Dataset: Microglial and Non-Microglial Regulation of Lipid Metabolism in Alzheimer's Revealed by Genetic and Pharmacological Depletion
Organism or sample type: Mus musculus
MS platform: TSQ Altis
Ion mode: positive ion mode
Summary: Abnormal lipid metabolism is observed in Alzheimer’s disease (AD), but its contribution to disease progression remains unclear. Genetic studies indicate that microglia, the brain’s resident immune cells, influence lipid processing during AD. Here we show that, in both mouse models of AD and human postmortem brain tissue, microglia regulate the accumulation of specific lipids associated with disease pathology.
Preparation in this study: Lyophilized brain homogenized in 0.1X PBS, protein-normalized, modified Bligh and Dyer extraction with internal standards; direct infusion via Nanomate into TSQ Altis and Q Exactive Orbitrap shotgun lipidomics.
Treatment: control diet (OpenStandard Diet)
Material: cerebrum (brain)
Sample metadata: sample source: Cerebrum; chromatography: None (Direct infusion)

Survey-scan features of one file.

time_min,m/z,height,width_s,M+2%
0.77,953.2,2.8e5,4,-
0.77,927.9,2.7e5,38,-
0.77,908.3,2.5e5,20,-
0.77,964.3,2.2e5,268,-
0.78,828.6,1.1e6,4,-
0.78,705.2,3.1e5,10,-
0.78,940.9,2.7e5,34,-
0.78,589.2,2.5e5,11,-
0.78,918.7,2.4e5,278,-
0.78,571.1,2.2e5,9,-
0.80,931.4,3.4e5,18,-
0.80,982.2,2.5e5,21,-
0.80,994.6,2.5e5,26,-
0.80,934.2,2.5e5,11,-
0.80,865.4,2.5e5,7,-
0.80,956.2,2.4e5,284,-
0.80,701.9,2.3e5,9,-
0.82,551.3,5.0e5,7,-
0.82,970.9,4.1e5,13,-
0.82,912.8,2.8e5,44,-
0.82,903.8,2.5e5,21,-
0.82,938.4,2.5e5,32,-
0.82,637.6,2.4e5,8,-
0.82,921.5,2.4e5,293,-
0.82,883.2,2.4e5,278,-
0.82,945.5,2.3e5,261,-
0.82,563.3,2.3e5,22,-
0.82,937.3,2.3e5,266,-
0.82,979.8,2.2e5,258,-
0.83,986.9,4.0e5,254,-
0.83,952.6,2.6e5,32,-
0.83,513.4,2.6e5,14,-
0.83,932.8,2.5e5,266,-
0.83,868.3,2.3e5,11,-
0.83,649.9,2.2e5,9,-
0.85,895.5,8.3e5,6,-
0.85,854.1,3.0e5,9,-
0.85,950.6,3.0e5,5,-
0.85,955.4,2.8e5,11,-
0.85,983.2,2.6e5,10,-
